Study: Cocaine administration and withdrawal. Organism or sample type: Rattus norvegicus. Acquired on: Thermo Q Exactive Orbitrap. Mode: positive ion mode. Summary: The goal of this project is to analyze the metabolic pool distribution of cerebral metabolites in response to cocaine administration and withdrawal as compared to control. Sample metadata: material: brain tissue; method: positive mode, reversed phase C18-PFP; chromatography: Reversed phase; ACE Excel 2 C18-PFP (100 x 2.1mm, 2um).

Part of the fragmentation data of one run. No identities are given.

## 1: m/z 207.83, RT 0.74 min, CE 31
88.07 220
104.10 274
105.17 89
109.19 151
129.15 101
133.20 540
151.01 120
159.06 190
160.19 93
161.10 149
162.12 999
163.06 119
164.21 343
165.08 115
170.96 162
179.21 306
180.09 250
189.13 725
190.12 705
191.22 97
198.37 151
199.28 200

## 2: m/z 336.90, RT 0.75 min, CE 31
116.09 999
204.05 58
222.01 408

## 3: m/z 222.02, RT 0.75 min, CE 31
204.06 999

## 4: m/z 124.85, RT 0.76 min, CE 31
57.18 137
58.29 29
58.89 31
68.30 150
69.15 102
70.15 22
79.19 127
81.14 207
82.28 220
83.16 179
84.10 134
93.08 69
94.16 117
95.19 80
96.13 350
97.14 999
106.08 449
107.19 679
108.05 150
109.05 141
125.20 263

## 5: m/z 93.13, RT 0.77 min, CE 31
57.21 80
75.10 999

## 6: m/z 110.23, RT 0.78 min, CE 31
93.12 999
101.17 224

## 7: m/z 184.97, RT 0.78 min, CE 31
75.09 47
86.17 35
93.12 999
110.15 26
167.09 41

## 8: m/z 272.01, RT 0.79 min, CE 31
93.18 68
254.91 999

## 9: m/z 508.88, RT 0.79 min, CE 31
254.42 150
255.07 999
325.11 41
346.58 82
416.08 143
416.88 230

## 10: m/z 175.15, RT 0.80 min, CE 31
70.09 24
112.03 999
113.08 36
115.00 38
116.13 33
129.03 736
130.10 23
157.09 253
158.18 40

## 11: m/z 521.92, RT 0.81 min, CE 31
324.88 653
342.80 55
485.81 158
486.64 999
504.64 68

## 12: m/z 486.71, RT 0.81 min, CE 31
162.70 301
243.34 551
271.11 73
288.61 213
296.46 194
307.20 132
308.51 233
324.84 999
344.56 228
345.54 78
349.35 217
357.29 183
367.13 463
383.85 192
389.34 114
399.55 81
403.96 171
448.31 261
455.40 148
466.49 77
469.14 749
470.40 268

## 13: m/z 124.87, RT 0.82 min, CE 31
54.07 29
57.03 21
66.99 37
68.05 259
69.04 88
79.14 93
80.10 22
81.16 150
82.09 92
83.14 24
84.13 21
96.06 243
97.17 602
98.29 32
106.06 405
107.13 999
108.18 118
109.17 69
125.18 57

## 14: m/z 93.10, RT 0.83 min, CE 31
57.13 75
75.17 999

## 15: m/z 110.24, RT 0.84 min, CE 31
67.36 22
81.33 23
82.28 45
93.11 999

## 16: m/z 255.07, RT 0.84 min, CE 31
123.09 999

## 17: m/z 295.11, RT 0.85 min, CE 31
149.10 38
166.06 999
277.10 26

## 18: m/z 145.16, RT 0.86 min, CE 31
85.12 999
86.18 66
98.20 22
99.13 133
103.21 51
127.04 852

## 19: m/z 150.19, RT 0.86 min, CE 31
58.42 34
74.26 21
83.92 21
90.07 55
91.00 28
103.18 146
104.25 148
105.28 26
106.93 26
109.25 55
114.42 35
115.23 21
117.10 22
119.49 32
121.19 37
122.24 141
123.20 342
130.17 20
131.16 411
132.08 716
133.19 814
150.17 999

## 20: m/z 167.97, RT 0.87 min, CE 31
121.20 50
126.02 999
139.20 23
140.13 40
149.05 43
150.05 77
151.05 55

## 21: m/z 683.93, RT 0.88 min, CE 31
209.16 59
324.83 517
355.10 101
382.25 65
427.29 66
428.87 415
443.16 105
485.32 142
486.82 999
504.82 352
527.87 119
538.15 121
541.88 80
572.44 163
585.19 68
602.83 141
647.77 92
648.77 947
649.43 130
653.63 153
666.58 287
667.39 74

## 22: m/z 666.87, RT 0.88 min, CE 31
249.40 482
306.80 336
397.06 485
428.27 268
443.28 255
444.25 999
464.34 711
532.32 200
576.68 465

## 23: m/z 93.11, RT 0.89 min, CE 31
57.12 82
75.16 999

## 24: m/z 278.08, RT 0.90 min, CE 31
260.15 999

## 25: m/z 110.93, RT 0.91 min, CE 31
55.22 108
65.04 78
66.32 49
67.65 198
68.47 179
69.28 311
81.16 24
82.04 55
83.14 999
84.11 21
93.13 631
94.03 115
111.09 51

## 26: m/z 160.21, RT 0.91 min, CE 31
55.21 21
60.13 709
83.04 62
101.08 999
102.07 47

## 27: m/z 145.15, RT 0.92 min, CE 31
85.12 999
86.12 61
99.08 109
103.19 55
127.06 734

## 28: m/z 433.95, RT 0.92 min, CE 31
254.38 27
255.00 233
324.91 75
353.08 128
415.15 36
416.67 999

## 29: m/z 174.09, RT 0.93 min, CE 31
70.13 31
112.13 26
114.07 999
155.14 20
155.88 89

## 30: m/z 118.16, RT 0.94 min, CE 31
72.14 999

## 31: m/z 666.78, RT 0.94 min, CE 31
270.45 358
308.91 294
325.60 142
443.47 110
486.75 89
511.81 254
535.83 166
547.22 303
562.35 999
621.18 359
623.57 329
630.64 388
635.14 119
648.42 622
649.23 273

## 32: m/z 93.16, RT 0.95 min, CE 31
57.28 29
75.04 999

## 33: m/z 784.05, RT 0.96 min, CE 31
270.94 55
288.84 67
324.96 999
485.47 35
486.60 847
504.73 48
648.83 118
666.91 33

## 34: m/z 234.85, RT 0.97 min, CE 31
72.12 40
118.15 999
141.16 22
179.25 107
189.07 29
190.16 47
191.16 24
206.08 25
216.05 31
217.08 210
218.27 34

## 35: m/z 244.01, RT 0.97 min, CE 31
112.08 999

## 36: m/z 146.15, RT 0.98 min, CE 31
60.10 140
85.14 170
86.21 285
87.09 825
88.09 29
99.12 23
104.07 646
105.20 34
127.03 147
128.14 999
129.13 439
130.04 23

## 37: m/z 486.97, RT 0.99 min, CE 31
244.03 999

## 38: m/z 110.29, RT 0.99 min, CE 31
64.99 53
67.49 170
68.11 168
80.61 60
82.19 814
83.14 848
84.29 200
92.59 377
93.23 999
94.19 132
110.13 202

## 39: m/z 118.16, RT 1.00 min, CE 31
72.16 999

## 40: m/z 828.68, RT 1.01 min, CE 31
325.34 127
486.20 490
486.89 481
525.27 289
623.71 56
625.11 166
629.80 385
630.81 97
646.87 293
648.56 999
729.23 340
762.94 208
773.52 323
793.33 212
810.93 255

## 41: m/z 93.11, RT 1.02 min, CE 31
57.13 112
75.04 999

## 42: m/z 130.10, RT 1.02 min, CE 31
84.10 999
112.03 267

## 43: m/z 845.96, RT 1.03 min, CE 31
289.05 280
324.96 539
486.74 775
491.15 157
504.83 221
521.33 189
562.09 77
564.19 209
648.64 815
649.33 300
666.51 990
667.15 136
792.17 791
810.92 999
828.98 842

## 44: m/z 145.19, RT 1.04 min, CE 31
85.09 999
86.11 62
99.17 75
103.19 41
127.04 638

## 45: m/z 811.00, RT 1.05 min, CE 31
270.83 36
288.85 111
323.85 25
324.93 786
486.61 999
589.32 52
648.55 328
649.21 76
660.66 27
741.12 115
760.97 91
788.92 44
790.59 107
791.87 60

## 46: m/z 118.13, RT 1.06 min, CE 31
72.08 999

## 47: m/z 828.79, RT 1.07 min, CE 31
374.08 295
440.55 366
486.46 999
541.96 68
590.11 284
592.17 123
599.91 562
630.87 402
647.80 320
660.31 65
700.40 269
706.22 116
764.35 198
809.11 135
810.74 302

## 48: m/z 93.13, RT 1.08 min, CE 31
57.08 127
75.05 999

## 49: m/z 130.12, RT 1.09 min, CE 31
84.13 999

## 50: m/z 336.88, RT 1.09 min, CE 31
169.17 999

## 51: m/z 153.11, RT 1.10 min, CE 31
107.09 322
136.05 999

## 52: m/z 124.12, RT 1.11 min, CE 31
78.22 10
80.32 33
81.11 33
95.07 67
106.09 94
106.70 21
124.10 999

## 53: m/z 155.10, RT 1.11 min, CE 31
107.11 84
108.15 299
109.19 283
136.26 79
137.08 999
138.07 995

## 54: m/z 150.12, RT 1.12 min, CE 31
104.10 295
133.03 999
134.06 24

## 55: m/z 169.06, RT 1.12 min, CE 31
126.18 49
141.08 999
142.14 55
151.10 75
152.14 329
153.04 21
169.13 23

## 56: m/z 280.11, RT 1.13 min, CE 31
262.12 999

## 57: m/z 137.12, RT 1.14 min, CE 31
64.04 34
65.11 132
73.13 79
80.88 47
90.05 46
91.22 41
93.99 24
95.14 23
100.13 125
108.20 36
109.23 24
110.14 36
119.03 999
137.04 881

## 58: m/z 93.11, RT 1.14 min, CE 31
57.11 120
75.05 999

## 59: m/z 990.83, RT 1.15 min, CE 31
412.65 558
486.43 473
649.14 380
665.11 167
810.59 799
818.71 653
851.45 547
898.97 874
915.34 216
929.29 999
958.12 301
961.89 657
969.59 536
972.86 404

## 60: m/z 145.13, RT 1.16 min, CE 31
85.12 999
86.10 61
99.08 39
103.08 47
127.06 503

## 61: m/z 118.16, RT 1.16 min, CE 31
72.10 999
100.18 21

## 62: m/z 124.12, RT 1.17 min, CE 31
57.12 131
67.14 98
68.15 145
69.18 24
71.93 20
79.11 115
80.33 46
81.13 577
82.07 77
94.01 26
95.20 360
96.12 241
97.15 242
105.14 98
106.05 253
107.13 987
108.15 21
116.15 35
124.02 999

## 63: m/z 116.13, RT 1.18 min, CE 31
70.08 999
84.06 53
97.05 24
98.12 25
